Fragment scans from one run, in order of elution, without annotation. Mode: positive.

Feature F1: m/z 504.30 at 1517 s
Weak [below 10%]	213.0520 117.0914 502.3418 177.1120 257.0781 363.1411 115.0756 231.0627 119.0859
Medium [10-50%]	169.0260 133.0861
Strong [above 50% of base peak]	125.0000

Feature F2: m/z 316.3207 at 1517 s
Weak [below 10%]	57.0707 71.0863 85.1018 70.0659 298.3102 83.0861 107.0907 227.2009 100.0762 69.0708
Medium [10-50%]	106.0867 88.0763
Strong [above 50% of base peak]	316.3208

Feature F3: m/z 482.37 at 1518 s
Weak [below 10%]	402.2906 229.2059 425.1377 177.1119 323.0863
Medium [10-50%]	228.2038 133.0860 401.2870 199.1692
Strong [above 50% of base peak]	227.2004

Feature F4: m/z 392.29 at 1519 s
Weak [below 10%]	169.0260 167.0339 133.0860 107.0301 313.2347 129.0431 199.1695 87.0447 85.1019 151.0558
Medium [10-50%]	227.2004 125.0000 89.0603 150.0267
Strong [above 50% of base peak]	149.0234

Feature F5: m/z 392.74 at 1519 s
Weak [below 10%]	169.0261 167.0339 133.0861 313.2346 199.1696 129.0431 107.0302 87.0446
Medium [10-50%]	227.2006 125.0001 89.0603 150.0268
Strong [above 50% of base peak]	149.0235

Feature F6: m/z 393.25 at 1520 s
Weak [below 10%]	169.0260 167.0339 133.0861 228.2038 313.2346 107.0302 129.0430 199.1692 87.0446 85.1018
Medium [10-50%]	125.0000 89.0603 150.0267
Strong [above 50% of base peak]	149.0234 227.2005

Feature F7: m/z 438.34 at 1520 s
Weak [below 10%]	177.1123 125.0000 199.1693 381.1111 107.0303 169.0263 358.2640
Medium [10-50%]	133.0860 228.2039 357.2610
Strong [above 50% of base peak]	227.2005

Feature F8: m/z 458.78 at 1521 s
Weak [below 10%]	98.9847 213.0523 177.1121 319.1152 257.0783 231.0631 275.0890 187.0368
Medium [10-50%]	169.0261 133.0861
Strong [above 50% of base peak]	125.0001

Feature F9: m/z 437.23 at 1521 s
Weak [below 10%]	199.1694 125.0001 358.2641 133.0861 169.0262 107.0288 129.0430
Medium [10-50%]	357.2609 228.2039 437.2357
Strong [above 50% of base peak]	227.2005

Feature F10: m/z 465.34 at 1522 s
Weak [below 10%]	299.0616 360.0287 223.0634
Medium [10-50%]	228.2038 133.0861
Strong [above 50% of base peak]	227.2005

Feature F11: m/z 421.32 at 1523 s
Weak [below 10%]	109.1016 173.0592 177.1122
Medium [10-50%]	149.0233 133.0860 228.2038 127.1119
Strong [above 50% of base peak]	227.2004 89.0603

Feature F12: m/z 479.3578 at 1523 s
Weak [below 10%]	59.0500 199.1694 103.0759
Medium [10-50%]	228.2039 401.2873
Strong [above 50% of base peak]	227.2005

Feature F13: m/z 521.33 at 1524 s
Weak [below 10%]	133.0860 213.0522
Medium [10-50%]	125.0000 169.0260
Strong [above 50% of base peak]	227.2004

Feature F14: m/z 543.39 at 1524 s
Weak [below 10%]	200.1728 133.0862
Medium [10-50%]	229.2063
Strong [above 50% of base peak]	227.2005 228.2039 199.1693

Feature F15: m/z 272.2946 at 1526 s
Weak [below 10%]	97.1018 109.1016
Medium [10-50%]	85.1018 90.0556 58.0660 244.2636 69.0707 254.2480 95.0861 72.0452 83.0862 92.0713 270.2790 81.0706
Strong [above 50% of base peak]	272.2945 57.0708 71.0863 62.0609

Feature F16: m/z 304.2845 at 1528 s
Weak [below 10%]	86.0607
Medium [10-50%]	157.0860 111.0444 58.0660 256.2635 85.1018 56.0504 111.1171 129.0911 129.0547 118.0866 101.0602 69.0706
Strong [above 50% of base peak]	122.0814 74.0608 304.2843 71.0863 57.0707

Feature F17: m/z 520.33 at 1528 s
Weak [below 10%]	231.0628 301.1044 117.0914 275.0892 504.3003 299.0616 319.1149 229.2162 187.0367 185.1900
Medium [10-50%]	133.0860 213.0522 503.2978 257.0783 177.1122 363.1411
Strong [above 50% of base peak]	125.0000 169.0261

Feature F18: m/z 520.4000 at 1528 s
Weak [below 10%]	231.0627 117.0913 301.1044 275.0888 504.3007 299.0614 319.1150 229.2162 187.0368 185.1901
Medium [10-50%]	133.0861 213.0523 503.2977 257.0784 177.1122 363.1414
Strong [above 50% of base peak]	125.0001 169.0261

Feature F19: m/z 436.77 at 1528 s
Weak [below 10%]	358.2643 125.0001 133.0861 228.2038
Medium [10-50%]	357.2608 199.1693
Strong [above 50% of base peak]	227.2005

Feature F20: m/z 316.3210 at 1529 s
Weak [below 10%]	57.0708 71.0863 70.0659 298.3104 85.1017 107.0906 256.2635 74.0607 83.0860 102.0916 69.0705 95.0859 134.0812
Medium [10-50%]	106.0867 88.0763
Strong [above 50% of base peak]	316.3207

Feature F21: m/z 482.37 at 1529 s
Weak [below 10%]	425.1372 229.2062 402.2909 177.1120 323.0864
Medium [10-50%]	228.2038 401.2870 133.0861 199.1694
Strong [above 50% of base peak]	227.2005

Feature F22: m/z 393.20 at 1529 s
Weak [below 10%]	313.2347 393.2016 228.2039 199.1692 169.0261 167.0340 133.0860 87.0446 107.0302 129.0431
Medium [10-50%]	150.0267 125.0000 89.0603
Strong [above 50% of base peak]	149.0234 227.2005

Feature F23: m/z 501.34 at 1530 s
Weak [below 10%]	213.0525 177.1122 257.0784 199.1696 117.0913 200.1722 231.0635 113.0603 228.2021
Medium [10-50%]	169.0260 133.0860
Strong [above 50% of base peak]	125.0000 501.3396

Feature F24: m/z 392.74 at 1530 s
Weak [below 10%]	89.0603 125.0001 313.2348 167.0340 199.1694 169.0262 133.0861 129.0431
Medium [10-50%]	227.2005 150.0268
Strong [above 50% of base peak]	149.0235

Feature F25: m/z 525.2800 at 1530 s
Weak [below 10%]	445.3132 525.2806 200.1728
Medium [10-50%]	199.1694 228.2039
Strong [above 50% of base peak]	227.2006

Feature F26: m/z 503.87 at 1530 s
Weak [below 10%]	213.0523 177.1121 257.0787 117.0914
Medium [10-50%]	169.0261 501.3394 133.0860 502.3439
Strong [above 50% of base peak]	125.0000

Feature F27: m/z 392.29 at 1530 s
Weak [below 10%]	89.0603 125.0001 313.2344 167.0340 199.1693 169.0260 133.0861 87.0447 107.0301
Medium [10-50%]	227.2005 150.0267
Strong [above 50% of base peak]	149.0234

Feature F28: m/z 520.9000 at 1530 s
Weak [below 10%]	257.0787 363.1417 231.0629 117.0914 301.1047 275.0892 299.0616 319.1156
Medium [10-50%]	133.0861 213.0523 503.2977 177.1122
Strong [above 50% of base peak]	227.2005 125.0001 169.0261

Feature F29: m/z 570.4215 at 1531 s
Weak [below 10%]	199.1693 489.3395 133.0861 59.0500 71.0863 85.1018 57.0708 87.0447
Medium [10-50%]	228.2040 89.0603
Strong [above 50% of base peak]	227.2005

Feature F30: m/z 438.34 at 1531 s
Weak [below 10%]	199.1693 177.1121 381.1119 358.2640 125.0000 113.0602
Medium [10-50%]	133.0861 357.2610 228.2040
Strong [above 50% of base peak]	227.2005

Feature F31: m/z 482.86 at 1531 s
Weak [below 10%]	481.2538 425.1381 402.2909 177.1123 323.0860 229.2061
Medium [10-50%]	228.2040 133.0861 401.2874 199.1695
Strong [above 50% of base peak]	227.2006

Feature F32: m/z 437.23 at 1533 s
Weak [below 10%]	199.1692 358.2640 125.0000
Medium [10-50%]	357.2609 437.2308 228.2039
Strong [above 50% of base peak]	227.2005

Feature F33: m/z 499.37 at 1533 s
Weak [below 10%]	200.1725
Medium [10-50%]	199.1692 229.2064
Strong [above 50% of base peak]	227.2004 228.2037

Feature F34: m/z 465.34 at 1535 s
Weak [below 10%]	299.0615 223.0637
Medium [10-50%]	228.2039 133.0861
Strong [above 50% of base peak]	227.2005

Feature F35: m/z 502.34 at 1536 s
Weak [below 10%]	213.0521 257.0776 177.1119 117.0912 231.0625
Medium [10-50%]	133.0860 502.3420
Strong [above 50% of base peak]	125.0000 169.0260

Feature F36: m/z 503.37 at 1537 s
Weak [below 10%]	213.0520 177.1128 257.0787 117.0912 231.0628
Medium [10-50%]	169.0261 501.3400 133.0860
Strong [above 50% of base peak]	125.0001

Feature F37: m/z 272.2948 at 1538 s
Weak [below 10%]	69.0706 72.0451 81.0705 83.0862 109.1015 254.2476 254.2841 270.2789
Medium [10-50%]	57.0707 62.0608 71.0863 90.0555 58.0660 85.1018 92.0711 244.2636 95.0861
Strong [above 50% of base peak]	272.2944

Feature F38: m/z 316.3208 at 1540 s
Weak [below 10%]	57.0707 71.0863 298.3098 85.1018 70.0659 107.0903 97.1015 83.0862
Medium [10-50%]	106.0867 88.0763
Strong [above 50% of base peak]	316.3208

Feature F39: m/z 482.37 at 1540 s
Weak [below 10%]	425.1381 200.1726 229.2060 323.0861 402.2900 177.1122
Medium [10-50%]	199.1692 228.2038 401.2868 133.0860
Strong [above 50% of base peak]	227.2004

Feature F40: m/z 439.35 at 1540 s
Weak [below 10%]	199.1692 381.1123 358.2638 149.0231 141.1636 113.0600
Medium [10-50%]	133.0860 357.2607 228.2038 437.2318 177.1120
Strong [above 50% of base peak]	227.2004

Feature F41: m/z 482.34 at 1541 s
Weak [below 10%]	425.1387 229.2063 402.2907 323.0859
Medium [10-50%]	228.2038 401.2871 133.0860 200.1727
Strong [above 50% of base peak]	227.2005 199.1693

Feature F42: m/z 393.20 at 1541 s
Weak [below 10%]	393.2017 228.2038 313.2348 89.0603 167.0339 199.1694 125.0001 87.0447
Medium [10-50%]	150.0267
Strong [above 50% of base peak]	149.0234 227.2005

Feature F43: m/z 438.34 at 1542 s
Weak [below 10%]	177.1120 381.1124 358.2643
Medium [10-50%]	133.0860 357.2607 228.2038 199.1693
Strong [above 50% of base peak]	227.2004

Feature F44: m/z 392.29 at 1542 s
Weak [below 10%]	313.2346 167.0340 199.1694 89.0603 125.0001
Medium [10-50%]	227.2005 150.0267
Strong [above 50% of base peak]	149.0234

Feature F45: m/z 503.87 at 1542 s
Weak [below 10%]	213.0521 502.3418 177.1121 257.0782 117.0915 231.0621
Medium [10-50%]	169.0260 133.0860 501.3394
Strong [above 50% of base peak]	125.0000

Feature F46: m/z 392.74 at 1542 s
Weak [below 10%]	313.2345 199.1692 167.0338 89.0603 125.0000 87.0446
Medium [10-50%]	150.0266
Strong [above 50% of base peak]	149.0233 227.2003

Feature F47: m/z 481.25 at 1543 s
Weak [below 10%]	401.2872 200.1725 481.2537
Medium [10-50%]	199.1693 228.2038
Strong [above 50% of base peak]	227.2005

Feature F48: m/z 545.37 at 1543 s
Weak [below 10%]	228.2035 113.0600 257.0778 227.2008 177.1119 229.2067 132.1022 231.0625 117.0913 301.1040 275.0887
Medium [10-50%]	133.0861 199.1692 213.0520 200.1727
Strong [above 50% of base peak]	125.0000 545.3656 169.0260

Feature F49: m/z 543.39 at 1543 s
Weak [below 10%]	200.1728 133.0859 113.0600
Medium [10-50%]	199.1693 229.2064
Strong [above 50% of base peak]	227.2005 228.2039

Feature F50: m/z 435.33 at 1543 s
Weak [below 10%]	120.0892 125.0000 135.0806 133.0860 169.0260 98.9847 107.0301 136.0839 129.0423 279.0601 103.0758
Medium [10-50%]	199.1692 119.0858 228.2039
Strong [above 50% of base peak]	227.2004 357.2608

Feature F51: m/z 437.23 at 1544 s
Weak [below 10%]	358.2642
Medium [10-50%]	357.2609 228.2039 199.1693 437.2334
Strong [above 50% of base peak]	227.2005

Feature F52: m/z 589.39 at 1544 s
Weak [below 10%]	227.2004 132.1019 213.0521 229.2066 257.0783 199.1692 177.1125 157.0859 200.1728 301.1039 307.2626 230.2084 513.1912
Medium [10-50%]	125.0000 169.0260 133.0860 228.2040
Strong [above 50% of base peak]	589.3923

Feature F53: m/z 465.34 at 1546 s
Weak [below 10%]	256.2268 299.0613
Medium [10-50%]	228.2039 133.0860
Strong [above 50% of base peak]	227.2005

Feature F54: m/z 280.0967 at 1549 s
Weak [below 10%]	150.0267 180.0026 90.9483 177.0050 230.8684 72.9378
Medium [10-50%]	136.9533 57.0707
Strong [above 50% of base peak]	179.0001 149.0234 118.9429 160.9895

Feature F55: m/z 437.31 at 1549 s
Medium [10-50%]	199.1693 228.2038 357.2608
Strong [above 50% of base peak]	227.2005

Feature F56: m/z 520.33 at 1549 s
Weak [below 10%]	299.0617 231.0629 275.0890 301.1053 117.0914 319.1156 504.3014 185.1902 170.0295
Medium [10-50%]	133.0861 244.2635 213.0523 503.2986 257.0783 177.1123 363.1411
Strong [above 50% of base peak]	125.0001 169.0261

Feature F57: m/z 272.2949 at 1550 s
Weak [below 10%]	254.2479 92.0712 103.0758
Medium [10-50%]	62.0609 71.0863 85.1018 90.0556 58.0660 95.0861 244.2636 69.0707 83.0862 81.0705 72.0451 109.1016 97.1018
Strong [above 50% of base peak]	272.2947 57.0708

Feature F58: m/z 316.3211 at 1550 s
Weak [below 10%]	57.0707 71.0862 85.1018 298.3098 70.0659 134.0811 74.0606 107.0901 95.0859 225.0425 69.0706
Medium [10-50%]	106.0867 88.0763
Strong [above 50% of base peak]	316.3206

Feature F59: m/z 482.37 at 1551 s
Weak [below 10%]	425.1385 177.1124 402.2912 229.2058
Medium [10-50%]	228.2039 199.1693 133.0861 401.2872
Strong [above 50% of base peak]	227.2005

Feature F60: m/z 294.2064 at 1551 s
Weak [below 10%]	148.9896 162.0994 130.9792 175.0054 204.1100 132.9584 150.9690 90.9483 72.9379
Medium [10-50%]	57.0708 165.0547 175.1118 222.1206 179.1067 193.0159
Strong [above 50% of base peak]	221.1172 161.0961 203.1066

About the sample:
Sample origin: Theonella swinhoei
Mass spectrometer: Q Exactive
Preparation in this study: Sponge extracts analysed by LC-MS on a Q Exactive; extraction phases and collision energy settings varied between runs.
Title: Theonella swinhoei (white chemotype)
MassIVE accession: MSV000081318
